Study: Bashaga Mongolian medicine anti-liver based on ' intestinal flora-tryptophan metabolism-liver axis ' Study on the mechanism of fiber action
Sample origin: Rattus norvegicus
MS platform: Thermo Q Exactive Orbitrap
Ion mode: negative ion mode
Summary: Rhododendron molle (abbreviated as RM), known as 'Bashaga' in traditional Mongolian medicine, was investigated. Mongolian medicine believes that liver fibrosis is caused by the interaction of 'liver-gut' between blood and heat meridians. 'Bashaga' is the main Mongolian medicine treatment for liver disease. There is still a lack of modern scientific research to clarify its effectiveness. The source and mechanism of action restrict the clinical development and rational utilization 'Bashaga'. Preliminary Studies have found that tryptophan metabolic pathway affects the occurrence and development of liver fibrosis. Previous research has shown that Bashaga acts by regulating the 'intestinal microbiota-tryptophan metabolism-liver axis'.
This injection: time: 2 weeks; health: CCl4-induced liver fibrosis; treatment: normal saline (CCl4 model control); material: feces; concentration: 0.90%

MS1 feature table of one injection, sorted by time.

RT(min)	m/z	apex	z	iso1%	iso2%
4.14	517.0985	2.4e5	-	-	-
4.14	813.4640	2.4e5	-	-	-
4.14	429.3333	2.0e5	-	-	-
4.14	425.3023	1.8e5	-	-	-
4.14	503.3383	1.6e5	-	-	-
4.14	487.2376	1.5e5	-	-	-
4.14	361.2862	1.3e5	-	-	-
4.14	316.1170	1.3e5	-	-	-
4.14	240.9018	1.1e5	-	-	-
4.14	191.8544	1.0e5	-	-	-
4.14	507.2047	8.2e4	-	-	-
4.14	443.2567	8.0e4	-	-	-
4.14	537.1770	7.6e4	-	-	-
4.14	271.0611	6.7e4	-	-	-
4.14	524.3305	5.0e4	-	-	-
4.14	181.1226	4.7e4	-	-	-
4.14	283.1914	2.7e4	-	-	-
4.14	525.1401	2.7e4	-	-	-
4.14	125.8719	2.2e4	-	-	-
4.18	367.2490	2.3e5	-	-	-
4.18	355.2491	1.8e5	-	-	-
4.18	277.1081	8.6e4	-	-	-
4.18	473.2570	6.1e4	-	-	-
4.18	533.3123	6.1e4	-	-	-
4.18	527.2682	3.7e4	-	-	-
4.18	354.2370	3.6e4	-	-	-
4.18	349.1685	3.5e4	-	-	-
4.18	609.3293	3.0e4	-	-	-
4.18	116.0242	2.6e4	-	-	-
4.22	343.1188	2.9e5	-	-	-
4.22	503.2320	2.2e5	-	-	-
4.22	269.0456	1.9e5	-	-	-
4.22	347.1866	1.0e5	-	-	-
4.22	278.6064	3.9e4	-	-	-
4.25	357.0617	3.9e5	-	-	-
4.25	405.9222	3.7e5	-	-	-
4.25	365.2333	3.7e5	-	-	-
4.25	293.1066	3.7e5	-	-	-
4.25	177.0548	3.6e5	-	-	-
4.25	183.1383	2.8e5	-	-	-
